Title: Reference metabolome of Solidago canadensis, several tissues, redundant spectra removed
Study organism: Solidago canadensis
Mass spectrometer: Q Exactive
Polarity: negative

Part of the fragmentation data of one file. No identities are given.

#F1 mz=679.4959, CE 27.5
data = {277.218: 100, 401.270: 42, 278.221: 11, 99.044: 8, 402.274: 6, 301.218: 5, 275.239: 4, 319.228: 4, 69.033: 4}

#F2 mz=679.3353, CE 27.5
data = {59.013: 100, 99.044: 38}

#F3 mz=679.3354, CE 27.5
data = {59.013: 100, 559.293: 18, 61.987: 7, 71.013: 6, 99.044: 5, 113.024: 4, 560.295: 4, 329.176: 3, 349.187: 3, 577.306: 3}

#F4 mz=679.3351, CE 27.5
data = {59.013: 100, 99.044: 35, 517.209: 4, 343.156: 4}

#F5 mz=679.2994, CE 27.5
data = {431.245: 100, 85.028: 62, 61.987: 42, 387.255: 27, 111.008: 24, 473.256: 19, 635.309: 17, 432.248: 16, 413.235: 15, 59.013: 15, 73.028: 11, 301.218: 10, 55.018: 8, 71.013: 8, 83.049: 7, 369.245: 6, 388.257: 5, 101.024: 5}

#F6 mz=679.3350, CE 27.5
data = {59.013: 100, 559.292: 19, 99.044: 10, 71.013: 5, 113.024: 4, 85.028: 4, 560.296: 3}

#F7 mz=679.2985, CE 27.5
data = {97.029: 100, 59.013: 22, 115.039: 17, 69.033: 16, 431.244: 13, 333.208: 7, 161.024: 5, 71.013: 4, 85.028: 3}

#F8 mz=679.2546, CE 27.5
data = {151.040: 100, 679.250: 75, 191.056: 50, 329.176: 50, 61.987: 49, 59.013: 36, 137.024: 25, 618.468: 23, 93.033: 23, 347.186: 18, 367.103: 12, 96.959: 11, 209.118: 11, 121.028: 10, 527.206: 9, 173.044: 9, 71.013: 9, 135.044: 9}

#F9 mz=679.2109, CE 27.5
data = {163.040: 100, 337.093: 49, 119.049: 44, 191.056: 14, 164.043: 5, 173.045: 4, 338.097: 4, 93.034: 4}

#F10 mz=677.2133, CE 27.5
data = {96.959: 100}

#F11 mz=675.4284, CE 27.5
data = {59.013: 100}

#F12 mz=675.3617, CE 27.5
data = {119.049: 100, 615.340: 84, 121.029: 69, 331.192: 36, 71.013: 26, 59.013: 24, 101.024: 20, 616.342: 17, 181.050: 16, 85.028: 14, 343.105: 11, 113.024: 10, 73.028: 10, 89.023: 10, 191.056: 8, 161.045: 7, 191.072: 6, 99.008: 5}

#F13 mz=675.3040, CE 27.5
data = {181.050: 100, 343.104: 38, 137.060: 34, 59.013: 13, 675.303: 13, 331.192: 8, 135.044: 8, 109.029: 7, 61.987: 7, 121.029: 6, 119.049: 5, 109.065: 4, 182.054: 4, 344.108: 3}

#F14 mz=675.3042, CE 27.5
data = {181.050: 100, 343.104: 42, 137.060: 31, 59.013: 12, 675.303: 12, 331.192: 12, 135.045: 8, 161.024: 6, 119.049: 6, 121.029: 6, 109.029: 6, 182.054: 5, 109.065: 4, 179.035: 3}

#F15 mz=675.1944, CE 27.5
data = {191.056: 100, 675.195: 17, 93.034: 13, 85.028: 8, 501.141: 8, 173.045: 7, 327.088: 6, 119.049: 5, 163.040: 5, 192.059: 4, 87.008: 4}

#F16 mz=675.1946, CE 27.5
data = {191.056: 100, 675.194: 34, 93.034: 19, 119.049: 15, 327.088: 13, 501.141: 12, 163.040: 11, 173.045: 10, 85.028: 10, 87.008: 4, 337.094: 4, 192.059: 4, 111.044: 4}

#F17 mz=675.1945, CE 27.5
data = {191.056: 100, 93.034: 23, 337.093: 19, 675.194: 18, 85.028: 7, 173.045: 7, 119.049: 6, 87.008: 5, 163.040: 5, 192.059: 4, 67.018: 4, 111.044: 4}

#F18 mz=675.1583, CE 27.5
data = {175.040: 100, 437.110: 81, 193.050: 79, 134.037: 65, 160.016: 61, 201.040: 60, 283.098: 59, 261.062: 56, 191.056: 52, 59.013: 37, 178.027: 28, 268.074: 24, 284.105: 20, 149.060: 18, 109.029: 15, 271.098: 14, 93.034: 14, 269.082: 13}

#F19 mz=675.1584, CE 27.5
data = {261.062: 100, 201.040: 63, 59.013: 44, 369.099: 38, 387.109: 34, 191.056: 26, 325.108: 25, 159.045: 25, 631.169: 25, 295.062: 23, 281.082: 23, 111.008: 21, 158.037: 19, 310.085: 18, 69.033: 17, 97.029: 16, 243.051: 15, 271.098: 15}

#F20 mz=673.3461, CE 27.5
data = {89.023: 100, 293.088: 98, 59.013: 74, 71.013: 69, 149.045: 60, 101.023: 39, 319.228: 37, 125.024: 37, 99.008: 24, 191.056: 21, 233.067: 18, 209.118: 17, 177.019: 17, 131.034: 16, 73.028: 14, 85.028: 12, 608.296: 12, 275.238: 12}

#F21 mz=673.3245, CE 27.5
data = {179.071: 100, 164.047: 95, 197.045: 24, 135.044: 23, 341.125: 19, 331.192: 18, 182.022: 12, 313.182: 8, 191.056: 5, 180.074: 5, 123.008: 5, 166.998: 4, 165.051: 4, 179.038: 3}

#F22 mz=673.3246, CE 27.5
data = {179.071: 100, 164.047: 94, 341.125: 21, 331.192: 13, 180.074: 5, 165.051: 5, 673.326: 3, 349.203: 3}

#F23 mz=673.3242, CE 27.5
data = {179.071: 100, 121.029: 24, 57.033: 22, 197.045: 19, 72.992: 17, 341.125: 17, 331.192: 13, 135.045: 13, 179.036: 12, 359.099: 12, 123.044: 6, 180.074: 5}

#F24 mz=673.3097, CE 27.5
data = {349.203: 100, 331.192: 26, 305.213: 19, 673.310: 17, 299.020: 15, 209.118: 15, 59.013: 14, 350.206: 14, 61.987: 13, 71.013: 12, 113.024: 9, 127.076: 9, 89.023: 8, 271.025: 7, 191.056: 7, 179.056: 6, 85.029: 6, 101.024: 6}

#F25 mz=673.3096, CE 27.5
data = {331.192: 100, 349.203: 38, 191.071: 22, 59.013: 16, 205.087: 15, 179.056: 14, 89.023: 12, 101.024: 12, 332.196: 12, 71.013: 11, 127.076: 8, 119.034: 5, 350.207: 5, 113.024: 5, 161.045: 3, 163.112: 3, 85.029: 3}

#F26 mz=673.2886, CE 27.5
data = {181.050: 100, 343.104: 39, 137.060: 34, 329.177: 18, 59.013: 16, 61.987: 13, 673.289: 8, 135.045: 8, 209.118: 7, 121.029: 6, 109.029: 6, 119.049: 6, 347.187: 6, 182.054: 5, 109.065: 4, 344.106: 4, 641.264: 4, 175.040: 4}

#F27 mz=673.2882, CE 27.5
data = {197.045: 100, 72.992: 75, 673.288: 74, 359.099: 61, 135.045: 52, 179.035: 51, 61.987: 31, 123.045: 23, 209.118: 12, 191.056: 7, 179.070: 7, 59.013: 6, 198.049: 6, 360.103: 5, 96.959: 4, 134.037: 4, 71.013: 4, 134.060: 3}

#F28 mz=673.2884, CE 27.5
data = {181.050: 100, 343.104: 40, 137.060: 32, 329.176: 17, 59.013: 12, 673.290: 10, 135.044: 9, 641.264: 7, 109.029: 7, 121.029: 6, 347.187: 5, 119.049: 5, 161.024: 5, 152.071: 4, 182.054: 4, 565.247: 4, 109.065: 4, 122.060: 4}

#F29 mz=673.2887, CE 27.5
data = {181.050: 100, 137.060: 28, 329.177: 22, 135.045: 18, 161.024: 18, 179.035: 16, 343.104: 15, 177.019: 14, 59.013: 13, 323.078: 13, 341.088: 13, 673.285: 9, 281.067: 8, 109.029: 7, 121.029: 7, 178.022: 7, 133.029: 7, 347.188: 7}

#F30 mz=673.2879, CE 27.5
data = {179.035: 100, 135.044: 90, 673.288: 28, 341.088: 26, 180.038: 5, 136.048: 4, 134.037: 3}

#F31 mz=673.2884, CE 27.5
data = {135.045: 100, 313.182: 14, 673.285: 13, 359.099: 8, 153.055: 8, 137.024: 6, 209.119: 5, 136.048: 4, 189.128: 4, 59.013: 4, 61.987: 3}

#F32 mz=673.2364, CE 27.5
data = {152.011: 100, 673.237: 90, 108.021: 49, 429.105: 11, 109.029: 10, 139.112: 10, 183.102: 9, 59.013: 8, 153.018: 7, 233.095: 6, 243.124: 5, 78.958: 5, 163.040: 5, 181.123: 5, 96.969: 4, 629.246: 3, 211.076: 3}

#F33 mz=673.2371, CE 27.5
data = {195.066: 100, 151.076: 34, 357.120: 25, 219.066: 18, 511.184: 13, 673.235: 11, 125.024: 9, 237.077: 7, 196.070: 5, 111.044: 4, 81.034: 3}

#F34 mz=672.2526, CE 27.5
data = {161.024: 100, 609.256: 70, 133.029: 31, 135.044: 23, 61.987: 23, 179.035: 17, 610.259: 11, 323.078: 8, 341.089: 7, 71.013: 7, 59.013: 6, 89.023: 5, 281.068: 5, 191.056: 5, 209.118: 5, 162.027: 4, 251.057: 4, 101.023: 4}

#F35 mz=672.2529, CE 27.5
data = {135.045: 100, 609.256: 88, 179.035: 54, 161.024: 48, 61.987: 41, 133.029: 18, 610.260: 16, 179.071: 15, 134.037: 8, 121.029: 5, 59.013: 5, 57.033: 4, 331.192: 4, 150.068: 4, 136.048: 4, 71.013: 3}

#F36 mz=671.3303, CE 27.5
data = {611.309: 100, 177.019: 77, 209.118: 27, 71.013: 24, 97.029: 23, 59.013: 20, 101.023: 19, 612.312: 16, 207.103: 15, 225.113: 11, 85.028: 11, 89.023: 11, 73.028: 10, 479.265: 8, 99.008: 6, 113.024: 6, 179.035: 5, 133.029: 5}

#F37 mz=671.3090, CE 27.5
data = {195.066: 100, 151.076: 39, 219.066: 25, 357.120: 18, 671.309: 12, 237.077: 9, 125.024: 7, 196.070: 5, 81.034: 5, 111.044: 4, 313.182: 4, 109.065: 3}

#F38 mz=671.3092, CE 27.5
data = {179.071: 100, 164.047: 99, 329.176: 19, 341.125: 13, 347.187: 10, 180.074: 5, 165.051: 5, 123.081: 4}

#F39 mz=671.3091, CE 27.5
data = {195.066: 100, 151.076: 25, 313.182: 12, 357.120: 6, 125.024: 5, 196.070: 5, 81.033: 4, 111.044: 3}

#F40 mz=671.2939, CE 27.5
data = {121.029: 100, 671.292: 28, 119.050: 26, 213.150: 15, 415.125: 6, 457.136: 6, 72.992: 6, 59.013: 5, 397.115: 4, 163.040: 4, 122.032: 4, 475.147: 3}

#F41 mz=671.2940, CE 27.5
data = {671.293: 100, 85.028: 25, 113.024: 24, 71.013: 24, 75.008: 19, 59.013: 13, 99.008: 7, 87.008: 7, 299.020: 6, 89.023: 6, 101.023: 5, 72.992: 5, 317.032: 5, 88.987: 4, 271.025: 4, 191.056: 4, 57.033: 3, 73.028: 3}

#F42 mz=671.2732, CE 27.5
data = {161.024: 100, 179.035: 97, 135.044: 82, 341.088: 76, 323.078: 74, 281.067: 57, 251.056: 40, 221.046: 37, 133.029: 27, 177.055: 23, 149.060: 11, 329.177: 10, 347.187: 9, 150.068: 9, 71.013: 8, 203.035: 8, 59.013: 7, 134.037: 6}

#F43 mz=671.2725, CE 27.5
data = {177.019: 100, 671.273: 16, 133.029: 7, 339.073: 5, 178.022: 4}

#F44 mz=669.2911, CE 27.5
data = {59.013: 100, 391.198: 44, 331.177: 31, 349.188: 27, 71.013: 23, 101.023: 19, 243.051: 15, 73.028: 13, 89.023: 12, 113.024: 10, 187.134: 9, 85.028: 7, 78.958: 6, 119.034: 5, 161.045: 4, 96.969: 4, 392.201: 4, 83.013: 3}

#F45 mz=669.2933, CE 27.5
data = {193.050: 100, 134.037: 54, 178.027: 38, 313.182: 26, 149.060: 17, 137.024: 9, 194.054: 5, 189.129: 4, 669.293: 3}

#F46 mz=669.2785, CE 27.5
data = {135.045: 100, 179.035: 76, 455.121: 37, 669.279: 35, 473.131: 19, 161.024: 12, 177.019: 11, 134.037: 6, 72.992: 5, 293.067: 5, 133.029: 4, 341.088: 4, 136.048: 4, 456.124: 4, 180.038: 3, 213.150: 3}

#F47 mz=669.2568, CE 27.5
data = {177.019: 100, 669.257: 18, 133.029: 9, 339.073: 6, 178.022: 5}

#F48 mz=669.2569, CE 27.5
data = {177.019: 100, 669.257: 14, 339.073: 8, 133.029: 8, 178.022: 4}

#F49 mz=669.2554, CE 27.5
data = {177.019: 100, 669.259: 12, 133.029: 7, 225.059: 6, 150.068: 5, 507.333: 4, 139.039: 4, 178.022: 4, 191.071: 4, 105.034: 3}

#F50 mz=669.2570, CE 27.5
data = {177.019: 100, 669.256: 20, 133.029: 8, 178.022: 5, 339.073: 3, 105.034: 3}

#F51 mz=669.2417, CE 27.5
data = {88.987: 100, 313.182: 43, 60.992: 17, 331.193: 11, 189.128: 7, 205.087: 5, 314.185: 5, 59.013: 3}

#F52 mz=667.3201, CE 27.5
data = {667.320: 100, 59.013: 57, 89.023: 49, 71.013: 47, 101.023: 27, 191.056: 19, 113.024: 16, 487.256: 13, 119.034: 12, 85.029: 10, 99.008: 9, 73.028: 9, 149.045: 9, 72.992: 5, 179.056: 5, 131.034: 4, 83.013: 3, 535.278: 3}

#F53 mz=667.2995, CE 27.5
data = {135.045: 100, 667.298: 67, 179.035: 51, 161.024: 43, 133.029: 19, 134.037: 9, 59.013: 8, 191.056: 7, 88.987: 6, 71.013: 6, 136.048: 5, 89.023: 4, 101.023: 4, 173.045: 3, 93.034: 3}

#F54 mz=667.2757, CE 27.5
data = {59.013: 100, 78.958: 62, 233.095: 58, 96.969: 50, 249.090: 34, 373.188: 21, 71.013: 17, 101.024: 13, 331.177: 9, 389.183: 8, 73.028: 8, 185.118: 8, 113.024: 7, 161.045: 7, 89.023: 6, 85.028: 5, 191.056: 5, 329.161: 4}

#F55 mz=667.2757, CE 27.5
data = {59.013: 100, 78.958: 62, 233.095: 58, 96.969: 50, 249.090: 34, 373.188: 21, 71.013: 17, 101.024: 13, 331.177: 9, 389.183: 8, 73.028: 8, 185.118: 8, 113.024: 7, 161.045: 7, 89.023: 6, 85.028: 5, 191.056: 5, 329.161: 4}

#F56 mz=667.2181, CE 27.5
data = {233.095: 100, 78.958: 73, 96.969: 56, 271.062: 17, 234.098: 6, 59.013: 4, 151.003: 3}

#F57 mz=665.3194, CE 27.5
data = {97.029: 100, 621.329: 98, 417.266: 78, 319.228: 45, 59.013: 43, 69.033: 40, 115.039: 25, 622.333: 17, 71.013: 10, 73.028: 9, 101.023: 8, 418.268: 8, 161.025: 7, 85.029: 6, 373.276: 6, 85.065: 5, 301.218: 5, 331.193: 5}

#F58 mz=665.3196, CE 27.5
data = {621.330: 100, 97.029: 88, 417.266: 66, 59.013: 44, 319.229: 44, 69.034: 36, 622.334: 20, 115.039: 20, 71.013: 15, 418.268: 9, 101.023: 9, 73.028: 8, 373.275: 6, 85.029: 5, 320.231: 5, 61.987: 4, 85.065: 4, 561.307: 4}

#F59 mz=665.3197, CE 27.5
data = {319.228: 100, 59.013: 22, 461.073: 19, 343.229: 17, 299.020: 16, 73.028: 15, 71.013: 15, 151.003: 15, 152.011: 14, 97.029: 14, 178.998: 13, 69.033: 11, 270.018: 11, 503.209: 10, 320.232: 10, 361.240: 9, 271.025: 9, 333.244: 8}

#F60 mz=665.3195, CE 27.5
data = {417.266: 100, 97.029: 84, 59.013: 80, 85.028: 39, 69.033: 38, 441.266: 30, 115.039: 26, 319.229: 25, 73.028: 24, 71.013: 22, 101.023: 14, 418.269: 11, 459.277: 7, 83.013: 6, 153.055: 5, 191.056: 5, 113.024: 5, 442.268: 4}
